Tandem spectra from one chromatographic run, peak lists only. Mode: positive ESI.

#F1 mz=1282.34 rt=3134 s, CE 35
- ++ (10-30%): 561.16; 1237.90
- +++ (30-70%): 478.14; 880.18
- ++++ (70-100%): 1209.61

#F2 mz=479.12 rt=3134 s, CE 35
- ++++ (70-100%): 317.17

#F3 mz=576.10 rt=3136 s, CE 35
- + (0-10%): 445.95; 447.01
- ++++ (70-100%): 557.94

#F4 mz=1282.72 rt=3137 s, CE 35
- ++ (10-30%): 507.60; 519.56; 937.17; 945.66; 961.62; 1047.34; 1067.44; 1137.25; 1172.29; 1178.75; 1253.60; 1262.76
- +++ (30-70%): 1034.74; 1073.06; 1101.22
- ++++ (70-100%): 1171.51; 1244.07; 1261.32

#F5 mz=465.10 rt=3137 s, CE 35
- ++++ (70-100%): 303.04

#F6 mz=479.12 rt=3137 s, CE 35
- + (0-10%): 460.99
- ++++ (70-100%): 317.06

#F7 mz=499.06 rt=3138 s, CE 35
- + (0-10%): 144.89; 196.81; 339.17; 364.96; 433.05; 455.22; 462.45; 481.32
- ++ (10-30%): 194.91; 284.93
- +++ (30-70%): 214.92
- ++++ (70-100%): 408.99

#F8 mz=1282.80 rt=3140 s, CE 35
- ++ (10-30%): 937.02; 946.01; 1003.27; 1093.18; 1106.83; 1111.31; 1129.83; 1149.20; 1223.09; 1245.15
- +++ (30-70%): 1067.25; 1171.26; 1244.15
- ++++ (70-100%): 969.42; 1073.30; 1101.84; 1172.43; 1261.05

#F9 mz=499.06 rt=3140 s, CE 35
- + (0-10%): 144.90; 152.88; 162.60; 197.01; 454.87; 455.53; 480.37
- ++ (10-30%): 195.00; 481.26
- +++ (30-70%): 215.00; 284.93
- ++++ (70-100%): 409.06

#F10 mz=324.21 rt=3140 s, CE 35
- + (0-10%): 212.09
- ++++ (70-100%): 268.11

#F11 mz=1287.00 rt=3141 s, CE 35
- ++ (10-30%): 780.41; 792.78; 984.32; 1047.00; 1172.20; 1238.55; 1258.03
- +++ (30-70%): 504.43; 646.45; 664.59; 779.74; 975.46; 1076.71; 1268.21; 1271.72
- ++++ (70-100%): 1065.78; 1072.97; 1261.91

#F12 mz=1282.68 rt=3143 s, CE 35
- ++ (10-30%): 936.74; 956.02; 1047.51; 1059.18; 1068.01; 1106.03; 1225.63; 1232.80; 1245.05
- +++ (30-70%): 708.68; 837.14; 1067.08; 1072.95; 1101.59; 1226.39; 1244.19
- ++++ (70-100%): 969.12; 1252.84

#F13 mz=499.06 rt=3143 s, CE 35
- + (0-10%): 144.90; 163.06; 197.03; 251.00; 255.10; 368.85; 480.76; 481.39
- ++ (10-30%): 194.91; 214.86
- +++ (30-70%): 284.95
- ++++ (70-100%): 409.08

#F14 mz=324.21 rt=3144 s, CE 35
- + (0-10%): 211.99
- ++++ (70-100%): 268.15

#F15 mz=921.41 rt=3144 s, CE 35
- ++ (10-30%): 359.09; 461.18; 666.83; 674.35; 678.32; 865.30
- +++ (30-70%): 787.24; 790.19; 792.19; 805.34; 889.70; 902.35
- ++++ (70-100%): 884.96

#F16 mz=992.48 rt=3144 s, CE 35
- ++ (10-30%): 528.37; 830.09; 840.72; 973.90
- +++ (30-70%): 794.97; 947.36; 974.87
- ++++ (70-100%): 876.27; 948.95

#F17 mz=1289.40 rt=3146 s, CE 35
- + (0-10%): 381.31; 663.69; 787.49; 939.63; 958.22; 1274.91
- ++ (10-30%): 653.31; 1147.68; 1161.17; 1244.25; 1252.72
- +++ (30-70%): 609.22; 923.99; 966.43; 1122.83; 1171.53; 1172.62
- ++++ (70-100%): 1266.40

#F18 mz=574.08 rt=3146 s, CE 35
- + (0-10%): 249.15; 266.90; 444.95; 499.02
- ++ (10-30%): 314.97; 348.00; 556.00
- ++++ (70-100%): 443.98

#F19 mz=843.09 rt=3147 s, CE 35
- ++ (10-30%): 379.23; 646.33; 713.25; 775.04
- +++ (30-70%): 552.14; 638.13; 797.34; 805.64; 815.60; 821.17; 821.97; 823.06; 824.48; 828.43
- ++++ (70-100%): 666.65; 700.94; 720.37; 818.89

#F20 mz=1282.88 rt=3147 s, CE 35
- ++ (10-30%): 722.67; 802.33; 883.43; 945.97; 1039.64; 1179.70; 1267.24
- +++ (30-70%): 694.46; 854.81; 955.27; 969.68; 1072.81; 1110.84; 1172.38
- ++++ (70-100%): 1101.52; 1243.83; 1261.36; 1262.34

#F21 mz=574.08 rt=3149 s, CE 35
- + (0-10%): 444.94; 499.18
- ++ (10-30%): 315.04; 348.14
- +++ (30-70%): 556.00
- ++++ (70-100%): 443.96

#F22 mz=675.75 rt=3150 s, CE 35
- ++ (10-30%): 373.48; 448.86; 450.79; 563.91; 579.54; 599.11; 627.31; 657.78
- +++ (30-70%): 273.90; 508.46; 512.20; 534.70; 546.02; 620.73; 629.18; 655.82
- ++++ (70-100%): 514.25; 616.86

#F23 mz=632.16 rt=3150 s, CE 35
- + (0-10%): 345.08; 596.20
- ++ (10-30%): 614.19
- ++++ (70-100%): 303.04

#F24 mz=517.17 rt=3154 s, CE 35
- + (0-10%): 201.04; 273.19; 305.05
- ++ (10-30%): 343.05; 355.10; 499.18
- +++ (30-70%): 325.07
- ++++ (70-100%): 337.14; 487.10

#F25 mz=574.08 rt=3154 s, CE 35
- + (0-10%): 249.15; 267.04; 427.18; 444.79; 499.14
- ++ (10-30%): 314.99; 348.03
- +++ (30-70%): 555.85
- ++++ (70-100%): 443.93

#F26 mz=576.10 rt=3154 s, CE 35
- + (0-10%): 348.12; 349.03; 447.00
- ++ (10-30%): 557.98
- ++++ (70-100%): 558.99

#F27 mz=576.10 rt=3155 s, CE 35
- + (0-10%): 348.15; 349.27; 447.54
- ++ (10-30%): 559.11
- ++++ (70-100%): 560.09

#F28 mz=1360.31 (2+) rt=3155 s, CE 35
- ++ (10-30%): 1101.69; 1110.72; 1171.24; 1176.68; 1278.56; 1603.91
- +++ (30-70%): 1073.29; 1326.93; 1344.71; 1435.83; 1458.60; 1476.07; 1611.23; 1909.04
- ++++ (70-100%): 1475.45; 1608.83; 1609.50; 1764.55

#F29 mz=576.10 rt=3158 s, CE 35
- + (0-10%): 446.02
- ++ (10-30%): 348.12
- ++++ (70-100%): 557.92

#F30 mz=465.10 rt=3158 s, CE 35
- ++++ (70-100%): 303.03

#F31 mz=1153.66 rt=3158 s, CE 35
- ++ (10-30%): 1053.64; 1123.06; 1124.36
- +++ (30-70%): 1067.61
- ++++ (70-100%): 704.20; 764.55; 767.31

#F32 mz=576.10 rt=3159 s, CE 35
- + (0-10%): 348.23; 430.75
- ++ (10-30%): 558.97
- ++++ (70-100%): 560.03

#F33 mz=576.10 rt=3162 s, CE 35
- + (0-10%): 348.09; 446.05
- ++++ (70-100%): 557.91

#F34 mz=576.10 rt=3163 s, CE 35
- + (0-10%): 349.21; 445.90; 446.98
- ++ (10-30%): 348.08
- ++++ (70-100%): 557.98; 558.99

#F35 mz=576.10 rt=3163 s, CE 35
- + (0-10%): 348.14
- +++ (30-70%): 559.10
- ++++ (70-100%): 560.00

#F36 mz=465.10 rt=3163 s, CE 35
- ++++ (70-100%): 303.04

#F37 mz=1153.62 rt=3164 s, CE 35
- + (0-10%): 906.56
- ++ (10-30%): 608.27; 687.79; 887.47; 1006.49; 1007.62; 1063.79; 1097.60; 1111.05
- +++ (30-70%): 940.55; 988.66
- ++++ (70-100%): 1094.80; 1098.72

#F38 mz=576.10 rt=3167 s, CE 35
- + (0-10%): 348.14; 446.06
- ++++ (70-100%): 557.93

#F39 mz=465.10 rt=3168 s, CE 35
- ++++ (70-100%): 303.02

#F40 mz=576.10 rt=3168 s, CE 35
- + (0-10%): 348.13; 349.16; 446.02; 446.85
- +++ (30-70%): 558.07
- ++++ (70-100%): 559.05

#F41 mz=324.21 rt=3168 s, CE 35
- ++++ (70-100%): 268.13

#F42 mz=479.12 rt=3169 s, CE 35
- ++++ (70-100%): 317.08

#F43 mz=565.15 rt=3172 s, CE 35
- + (0-10%): 345.14; 529.09
- ++ (10-30%): 546.95
- ++++ (70-100%): 303.05

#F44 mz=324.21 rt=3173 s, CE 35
- + (0-10%): 212.06
- ++++ (70-100%): 268.11

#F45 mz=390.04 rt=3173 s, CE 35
- + (0-10%): 126.63; 144.83; 193.98; 283.15; 299.89; 326.10; 343.12; 355.35; 375.97; 389.70
- ++ (10-30%): 259.75; 313.06; 341.15; 344.27
- +++ (30-70%): 161.92; 371.22
- ++++ (70-100%): 371.91

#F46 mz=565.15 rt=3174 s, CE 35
- + (0-10%): 345.07; 529.11; 530.21; 546.98; 548.11
- +++ (30-70%): 304.08
- ++++ (70-100%): 303.04

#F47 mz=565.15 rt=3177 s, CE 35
- + (0-10%): 345.12; 529.16
- ++ (10-30%): 547.03
- ++++ (70-100%): 303.06

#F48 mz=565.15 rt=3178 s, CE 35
- + (0-10%): 345.06; 529.10; 548.07
- ++ (10-30%): 304.07; 547.01
- ++++ (70-100%): 303.06

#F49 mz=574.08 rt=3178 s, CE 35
- + (0-10%): 266.89; 281.11; 283.05; 339.06; 348.10
- ++ (10-30%): 249.09; 314.93; 411.99; 427.00; 444.95; 499.10
- +++ (30-70%): 444.00
- ++++ (70-100%): 555.95

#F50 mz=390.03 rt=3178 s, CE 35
- + (0-10%): 144.98; 194.13; 198.32; 259.13; 313.01; 327.15; 341.00; 344.07; 354.30; 371.09; 372.84
- ++ (10-30%): 255.24; 260.01; 342.95
- +++ (30-70%): 161.96
- ++++ (70-100%): 371.84

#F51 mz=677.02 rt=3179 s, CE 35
- ++ (10-30%): 214.21; 273.15; 394.19; 407.33; 415.96; 483.27; 514.32; 575.70
- +++ (30-70%): 325.06; 492.23; 547.44; 548.12; 615.12; 641.15; 643.87; 659.22
- ++++ (70-100%): 604.22; 658.40

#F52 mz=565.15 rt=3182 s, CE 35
- + (0-10%): 345.09; 529.12
- ++ (10-30%): 547.01
- ++++ (70-100%): 303.03

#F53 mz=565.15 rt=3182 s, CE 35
- + (0-10%): 345.10; 529.09
- ++ (10-30%): 304.05; 547.00
- ++++ (70-100%): 303.05

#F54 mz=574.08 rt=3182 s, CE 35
- + (0-10%): 266.89; 281.05; 282.93; 339.15
- ++ (10-30%): 248.97; 412.02; 427.03; 444.89; 499.06
- +++ (30-70%): 314.99; 444.00
- ++++ (70-100%): 556.06

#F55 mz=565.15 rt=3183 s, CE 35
- + (0-10%): 345.08; 346.08; 347.17; 530.60; 531.30; 547.97
- ++ (10-30%): 549.02
- ++++ (70-100%): 303.01; 304.06; 305.10

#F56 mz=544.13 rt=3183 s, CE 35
- ++ (10-30%): 498.92
- +++ (30-70%): 348.14
- ++++ (70-100%): 525.90

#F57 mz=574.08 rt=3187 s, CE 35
- + (0-10%): 248.88; 266.96; 281.05; 282.94; 339.13; 348.13; 498.55; 499.18
- ++ (10-30%): 314.98; 411.99; 444.92; 555.40
- +++ (30-70%): 427.08; 444.00
- ++++ (70-100%): 556.05

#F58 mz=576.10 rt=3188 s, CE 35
- + (0-10%): 348.13
- +++ (30-70%): 558.91
- ++++ (70-100%): 559.94

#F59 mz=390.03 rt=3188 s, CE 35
- + (0-10%): 193.91; 255.04; 309.26; 313.07; 326.42; 327.25; 344.50; 373.17; 384.22
- ++ (10-30%): 162.05; 259.92; 341.08; 371.16
- ++++ (70-100%): 371.84

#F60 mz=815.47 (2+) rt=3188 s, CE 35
- + (0-10%): 478.24; 634.83; 710.65; 783.00; 837.44; 916.53; 941.14; 1116.80
- ++ (10-30%): 286.28; 496.21; 583.10; 1020.96; 1134.45
- +++ (30-70%): 609.34; 944.95; 1021.61; 1047.23
- ++++ (70-100%): 1344.47

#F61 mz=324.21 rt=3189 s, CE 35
- + (0-10%): 212.02
- ++++ (70-100%): 268.10

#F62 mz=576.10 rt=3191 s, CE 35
- + (0-10%): 348.19; 445.93
- ++++ (70-100%): 557.93

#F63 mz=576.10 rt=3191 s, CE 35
- + (0-10%): 348.14
- ++ (10-30%): 558.95
- ++++ (70-100%): 560.04

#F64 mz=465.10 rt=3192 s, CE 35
- ++++ (70-100%): 303.08

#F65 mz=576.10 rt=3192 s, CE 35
- + (0-10%): 348.18; 445.97; 447.06
- +++ (30-70%): 558.05
- ++++ (70-100%): 559.07

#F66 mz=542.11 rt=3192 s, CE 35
- + (0-10%): 201.89; 251.03; 310.04; 348.13; 510.03; 524.00
- ++ (10-30%): 219.07; 234.93; 467.10
- ++++ (70-100%): 412.96

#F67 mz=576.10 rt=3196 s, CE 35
- + (0-10%): 348.09; 446.02
- ++++ (70-100%): 557.96

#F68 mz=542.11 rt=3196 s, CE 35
- + (0-10%): 201.97; 251.10; 348.12; 509.96
- ++ (10-30%): 219.00; 234.96; 467.06
- ++++ (70-100%): 412.97

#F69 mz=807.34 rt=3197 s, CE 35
- + (0-10%): 652.25; 684.20
- ++ (10-30%): 613.26; 645.20
- ++++ (70-100%): 775.25

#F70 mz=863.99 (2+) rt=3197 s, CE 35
- + (0-10%): 478.13; 496.28; 736.18; 798.16; 837.43; 1119.47; 1345.59
- ++ (10-30%): 383.25; 680.34; 890.48; 1047.43; 1231.60; 1611.57
- +++ (30-70%): 609.28; 797.35; 1118.48
- ++++ (70-100%): 806.36; 1344.50

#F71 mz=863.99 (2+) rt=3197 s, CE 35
- + (0-10%): 510.32; 680.38; 831.18; 837.30; 1017.44
- ++ (10-30%): 383.22; 478.17; 701.03; 890.26; 1047.44; 1231.52; 1314.40; 1611.83
- +++ (30-70%): 609.32; 797.35; 1118.55
- ++++ (70-100%): 806.31; 1344.62

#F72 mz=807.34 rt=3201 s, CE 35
- + (0-10%): 652.18; 684.18
- ++ (10-30%): 613.19; 645.23
- ++++ (70-100%): 775.23

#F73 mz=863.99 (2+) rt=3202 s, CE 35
- + (0-10%): 268.11; 478.08; 496.35; 749.80; 806.95; 1003.60
- ++ (10-30%): 383.21; 680.46; 837.32; 890.49; 1047.39; 1231.55; 1611.67
- +++ (30-70%): 609.33; 797.34; 1118.45
- ++++ (70-100%): 806.28; 1344.50

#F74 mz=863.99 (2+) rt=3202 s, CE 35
- + (0-10%): 478.24; 496.33; 740.20; 831.27; 876.37; 1343.99
- ++ (10-30%): 383.21; 680.43; 701.04; 837.38; 1047.33; 1231.60; 1611.62
- +++ (30-70%): 609.26; 1118.48
- ++++ (70-100%): 797.33; 806.34; 1344.62

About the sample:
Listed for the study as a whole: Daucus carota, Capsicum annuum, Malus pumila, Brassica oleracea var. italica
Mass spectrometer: LTQ-FT (Thermo Fisher Scientific)
This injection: organism: Allium cepa; tissue: peeled bulb; isolate: KDRI2022_SE62_KP012
Project: LC-MS analysis of 15 vegetables and fruits
Accession: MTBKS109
